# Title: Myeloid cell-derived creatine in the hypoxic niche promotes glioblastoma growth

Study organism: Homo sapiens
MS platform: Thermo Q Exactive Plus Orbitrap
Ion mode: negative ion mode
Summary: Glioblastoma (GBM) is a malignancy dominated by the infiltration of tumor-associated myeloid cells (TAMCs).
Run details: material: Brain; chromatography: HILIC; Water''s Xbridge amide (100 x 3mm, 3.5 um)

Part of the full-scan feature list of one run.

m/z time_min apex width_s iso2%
354.9838 13.03 8.5e4 23 -
197.0931 13.03 6.0e4 33 -
140.0351 13.03 5.0e4 21 -
140.9860 13.06 4.0e5 12 -
273.1568 13.06 1.3e5 18 -
122.0240 13.06 1.1e5 16 -
162.9824 13.06 7.7e4 41 -
112.9992 13.06 7.5e4 131 -
95.0250 13.06 6.3e4 25 -
269.2121 13.06 6.1e4 39 -
204.0148 13.10 4.6e5 14 -
186.0407 13.10 1.1e5 12 -
217.1193 13.10 1.1e5 16 -
173.0089 13.10 1.1e5 82 -
257.0067 13.13 2.6e5 23 -
230.0304 13.13 2.6e5 16 -
223.9870 13.13 2.4e5 14 -
210.9917 13.13 1.1e5 23 -
110.0359 13.13 8.4e4 41 -
235.0459 13.13 7.9e4 10 -
113.9888 13.13 7.9e4 65 -
359.0500 13.13 7.3e4 14 -
466.8125 13.13 6.3e4 16 -
141.0557 13.13 5.0e4 39 -
130.0508 13.16 2.8e5 37 -
125.8999 13.16 2.1e5 31 -
371.1229 13.16 1.3e5 14 -
120.0552 13.16 5.4e4 12 -
104.0352 13.19 3.0e6 25 -
273.1454 13.19 6.5e5 12 -
366.0271 13.19 8.2e4 18 -
156.0666 13.19 6.2e4 29 -
148.0614 13.19 5.8e4 18 -
261.0726 13.23 7.8e5 14 -
372.1417 13.23 1.6e5 12 -
362.1209 13.23 1.5e5 18 -
138.9706 13.23 1.3e5 94 -
118.0298 13.23 1.0e5 59 -
178.8418 13.23 1.0e5 57 -
327.0327 13.23 7.4e4 14 -
276.9495 13.23 6.9e4 57 -
241.0303 13.23 5.5e4 16 -
314.0188 13.26 1.6e5 37 -
267.0906 13.26 9.0e4 124 -
97.0703 13.26 8.8e4 18 -
302.1469 13.26 8.4e4 14 -
163.0764 13.26 8.2e4 43 -
69.0094 13.26 5.7e4 16 -
130.0609 13.26 5.1e4 16 -
89.1130 13.26 3.9e4 20 -
112.9855 13.29 2.5e6 14 -
61.0180 13.29 2.2e6 10 -
150.9978 13.29 2.1e5 155 -
94.9905 13.29 1.6e5 25 -
122.0246 13.29 1.5e5 24 -
89.0274 13.29 1.3e5 14 -
158.9931 13.29 1.0e5 39 -
96.8685 13.29 5.6e4 24 -
173.0455 13.29 5.4e4 12 -
116.0378 13.29 4.5e4 20 -
264.0181 13.33 2.8e5 18 -
361.1733 13.33 1.6e5 14 -
346.1261 13.33 1.4e5 12 -
138.0026 13.33 1.3e5 141 -
116.0253 13.33 1.2e5 73 -
171.8742 13.33 6.7e4 47 -
125.0179 13.33 5.6e4 45 -
247.0570 13.36 1.5e6 12 -
345.0345 13.36 1.9e5 12 -
229.0466 13.36 1.9e5 14 -
277.1405 13.36 1.6e5 25 -
154.9282 13.36 1.3e5 59 -
304.2363 13.36 9.8e4 80 -
331.1628 13.36 7.6e4 12 -
144.0454 13.36 6.6e4 22 -
149.0606 13.36 5.9e4 12 -
88.0180 13.36 4.6e4 20 -
179.0825 13.36 3.9e4 22 -
140.0118 13.39 4.3e5 27 -
130.0904 13.39 2.3e5 8 -
111.0086 13.39 1.9e5 22 -
375.1162 13.39 1.9e5 12 -
417.0212 13.39 1.3e5 12 -
135.0311 13.39 1.1e5 35 -
131.0845 13.39 9.0e4 27 -
97.9737 13.39 6.6e4 33 -
319.0436 13.42 5.0e5 14 -
221.0302 13.42 3.5e5 22 -
259.1412 13.42 1.6e5 14 -
184.0017 13.42 1.3e5 18 -
187.0611 13.42 6.8e4 14 -
237.9886 13.42 5.9e4 25 -
60.0171 13.46 3.1e6 8 -
327.0714 13.46 1.9e5 14 -
206.0206 13.46 8.8e4 22 -
96.9874 13.46 6.4e4 53 -
387.0925 13.49 6.2e5 12 -
348.1051 13.49 2.2e5 12 -
271.1047 13.49 1.4e5 10 -
345.1781 13.49 9.7e4 10 -
